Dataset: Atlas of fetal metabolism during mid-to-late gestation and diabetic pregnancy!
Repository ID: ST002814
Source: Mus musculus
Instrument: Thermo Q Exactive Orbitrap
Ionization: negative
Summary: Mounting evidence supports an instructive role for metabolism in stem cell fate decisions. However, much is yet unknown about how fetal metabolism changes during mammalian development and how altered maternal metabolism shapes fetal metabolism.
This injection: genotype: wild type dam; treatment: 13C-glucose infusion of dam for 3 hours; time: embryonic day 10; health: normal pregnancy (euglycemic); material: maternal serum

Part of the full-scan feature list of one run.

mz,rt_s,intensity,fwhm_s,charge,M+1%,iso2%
117.067,335,2.6e4,22,-,-,-
213.048,335,2.6e4,28,-,-,-
261.005,335,2.4e4,22,-,-,-
267.050,335,2.3e4,25,-,-,-
107.933,335,2.0e4,66,-,-,-
380.987,339,1.5e5,50,1,13,-
433.121,339,9.3e4,22,1,26,-
420.126,339,8.7e4,44,1,24,-
128.070,339,7.8e4,31,-,-,-
190.947,339,5.9e4,28,-,-,-
185.042,339,5.3e4,31,-,-,-
261.011,339,4.5e4,40,-,-,-
277.024,339,4.2e4,19,-,-,-
223.027,339,3.7e4,40,-,-,-
128.978,339,3.5e4,25,-,-,-
378.061,339,3.2e4,31,-,-,-
465.087,339,2.9e4,16,-,-,-
102.063,339,2.7e4,155,-,-,-
111.007,339,2.5e4,34,-,-,-
458.964,339,2.2e4,37,-,-,-
379.099,339,2.2e4,22,-,-,-
301.028,339,2.1e4,22,-,-,-
134.035,339,2.0e4,22,-,-,-
257.038,339,1.6e4,19,-,-,-
286.990,339,1.6e4,25,-,-,-
351.070,342,2.7e5,22,1,12,-
293.996,342,1.3e5,34,-,-,-
450.978,342,1.0e5,47,1,18,-
215.055,342,9.1e4,34,-,-,-
96.976,342,8.3e4,247,-,-,-
417.152,342,7.5e4,25,-,-,-
116.083,342,6.7e4,22,-,-,-
435.087,342,5.7e4,22,-,-,-
191.046,342,5.7e4,41,-,-,-
388.080,342,5.5e4,40,-,-,-
166.021,342,3.4e4,104,-,-,-
94.991,342,3.2e4,126,-,-,-
343.052,342,3.1e4,16,-,-,-
129.033,342,3.1e4,31,-,-,-
327.128,342,2.9e4,22,-,-,-
306.057,342,2.3e4,16,-,-,-
152.985,342,2.2e4,16,-,-,-
197.011,342,2.2e4,25,-,-,-
129.037,342,1.8e4,54,-,-,-
240.142,342,1.3e4,47,-,-,-
152.994,345,3.1e5,28,-,-,-
372.969,345,2.9e5,28,1,15,-
173.055,345,2.4e5,31,1,12,-
182.974,345,8.8e4,277,-,-,-
371.973,345,7.9e4,28,-,-,-
364.984,345,3.4e4,25,-,-,-
242.102,345,3.3e4,167,-,-,-
265.043,345,3.3e4,22,-,-,-
116.078,345,2.7e4,22,-,-,-
155.106,345,2.7e4,103,-,-,-
143.045,345,2.4e4,22,-,-,-
376.117,345,2.2e4,19,-,-,-
450.946,345,2.2e4,22,-,-,-
116.053,345,2.0e4,12,-,-,-
515.097,345,1.9e4,16,-,-,-
110.023,345,1.6e4,110,-,-,-
480.138,348,2.3e5,22,1,18,-
147.028,348,1.9e5,66,-,-,-
239.566,348,1.8e5,28,2,18,-
183.027,348,1.2e5,140,-,-,-
171.101,348,8.5e4,41,-,-,-
206.045,348,8.2e4,54,-,-,-
250.036,348,6.4e4,57,-,-,-
184.966,348,6.4e4,110,-,-,-
233.077,348,4.7e4,28,-,-,-
253.092,348,3.0e4,22,-,-,-
390.980,348,3.0e4,31,-,-,-
124.006,348,2.6e4,25,-,-,-
502.121,348,2.6e4,16,-,-,-
171.040,348,2.3e4,50,-,-,-
151.038,348,2.1e4,63,-,-,-
134.971,348,1.9e4,44,-,-,-
654.152,348,1.6e4,38,-,-,-
94.982,348,1.6e4,41,-,-,-
166.060,348,1.6e4,19,-,-,-
168.076,351,2.4e5,25,1,9,-
313.001,351,2.1e5,37,1,10,-
192.087,351,4.9e4,25,-,-,-
165.075,351,3.4e4,28,-,-,-
326.960,351,3.4e4,19,-,-,-
377.140,351,2.2e4,16,-,-,-
194.939,351,2.0e4,51,-,-,-
208.069,351,1.9e4,12,-,-,-
166.109,351,1.8e4,48,-,-,-
344.002,351,1.5e4,16,-,-,-
186.964,351,1.3e4,25,-,-,-
122.966,354,5.1e4,57,-,-,-
235.952,354,4.4e4,41,-,-,-
173.956,354,4.1e4,51,-,-,-
331.090,354,3.9e4,19,-,-,-
152.001,354,3.1e4,25,-,-,-
784.147,354,2.9e4,25,-,-,-
280.103,354,2.8e4,28,-,-,-
114.041,354,2.2e4,25,-,-,-
171.076,354,2.2e4,57,-,-,-
